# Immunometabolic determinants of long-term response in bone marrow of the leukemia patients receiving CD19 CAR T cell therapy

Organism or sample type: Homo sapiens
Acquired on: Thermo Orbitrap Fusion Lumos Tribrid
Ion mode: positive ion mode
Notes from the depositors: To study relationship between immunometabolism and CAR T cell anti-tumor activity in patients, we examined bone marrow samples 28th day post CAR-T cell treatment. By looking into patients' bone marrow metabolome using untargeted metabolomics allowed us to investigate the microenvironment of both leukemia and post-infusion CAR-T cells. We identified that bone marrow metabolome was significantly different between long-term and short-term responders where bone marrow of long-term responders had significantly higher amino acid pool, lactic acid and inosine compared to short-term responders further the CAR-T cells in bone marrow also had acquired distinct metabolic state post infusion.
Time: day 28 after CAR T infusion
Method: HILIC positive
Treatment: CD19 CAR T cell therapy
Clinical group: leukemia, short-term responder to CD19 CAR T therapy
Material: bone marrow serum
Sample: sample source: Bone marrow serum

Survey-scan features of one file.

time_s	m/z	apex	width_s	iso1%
226	166.097	5.0e5	39	-
226	537.191	2.0e5	36	-
226	678.506	1.9e5	19	-
226	491.283	1.7e5	26	-
227	125.071	1.3e6	8	-
227	253.105	5.4e5	40	-
227	147.080	3.6e5	41	-
227	135.044	2.2e5	30	-
227	311.186	1.8e5	10	-
227	578.254	3.5e5	27	-
227	246.206	3.3e5	14	-
227	274.274	3.0e5	41	-
227	191.070	2.2e5	40	-
227	283.079	1.9e5	27	-
228	114.091	9.7e5	10	-
228	248.128	3.4e5	36	-
229	111.055	7.8e5	24	-
229	264.143	4.1e5	41	-
229	196.144	2.6e5	32	-
229	163.050	2.6e5	29	-
229	277.155	2.0e5	43	-
229	271.014	3.3e5	17	-
229	289.257	3.1e5	33	-
229	113.046	3.1e5	28	-
229	338.158	3.0e5	35	-
229	205.134	2.8e5	35	-
230	115.069	9.8e5	3	-
230	264.176	4.1e5	13	-
230	258.206	3.4e5	37	-
230	249.160	3.1e5	39	-
230	286.098	2.4e5	39	-
230	676.546	2.2e5	46	-
230	128.071	2.3e5	54	-
230	337.274	2.2e5	46	-
230	602.255	1.8e5	27	-
231	81.045	6.3e5	64	-
231	315.134	2.6e5	34	-
231	173.133	2.0e5	40	-
231	503.296	2.0e5	36	-
231	81.070	1.7e5	39	-
231	99.055	4.7e5	39	-
231	232.998	2.6e5	36	-
232	257.113	1.1e6	21	-
232	169.097	4.2e5	38	-
232	481.348	1.8e5	39	-
232	569.343	2.5e5	43	-
232	179.118	2.2e5	47	-
232	178.071	1.9e5	29	-
233	496.297	2.7e5	33	-
233	496.382	2.5e5	8	-
233	191.154	2.2e5	43	-
234	716.522	2.8e5	20	-
234	158.118	2.2e5	19	-
235	115.063	1.3e6	4	-
235	178.289	7.2e5	11	-
236	114.061	1.1e6	4	-
236	111.055	8.4e5	4	-
236	299.139	3.0e5	40	-
236	152.047	2.0e5	49	-
236	134.096	1.9e5	29	-
236	534.258	1.9e5	18	-
237	114.091	6.6e5	2	-
237	491.283	1.9e5	8	-
237	225.135	1.8e5	30	-
237	219.013	1.7e5	13	-
237	214.987	2.1e5	21	-
238	114.057	2.8e5	4	-
238	186.995	2.5e5	5	-
238	550.629	1.8e5	9	-
239	114.061	1.6e6	3	-
239	499.385	3.7e5	11	-
239	268.998	2.7e5	6	-
239	136.048	1.6e6	5	-
240	114.090	2.8e5	12	-
240	170.118	2.1e5	50	-
241	203.183	7.0e5	17	-
241	100.076	3.5e5	58	-
241	217.015	2.9e5	31	-
242	178.287	9.4e5	4	-
242	200.997	1.9e5	28	-
243	192.175	2.3e5	10	-
243	83.060	1.8e6	5	-
243	86.060	7.7e5	35	-
244	114.076	1.2e6	3	-
244	128.082	2.3e5	23	-
245	235.973	4.0e5	9	-
245	115.385	2.8e5	7	-
246	213.991	6.0e5	25	-
246	291.045	4.1e5	24	-
246	213.113	1.9e5	49	-
246	109.076	2.5e5	35	-
247	83.060	1.8e6	5	-
247	575.255	2.2e5	12	-
248	283.025	4.8e5	27	-
248	97.065	2.3e5	5	-
248	181.053	4.2e5	24	-
248	142.086	2.8e5	2	-
249	114.079	4.6e5	7	-
249	635.414	3.4e5	20	-
249	481.312	2.0e5	3	-
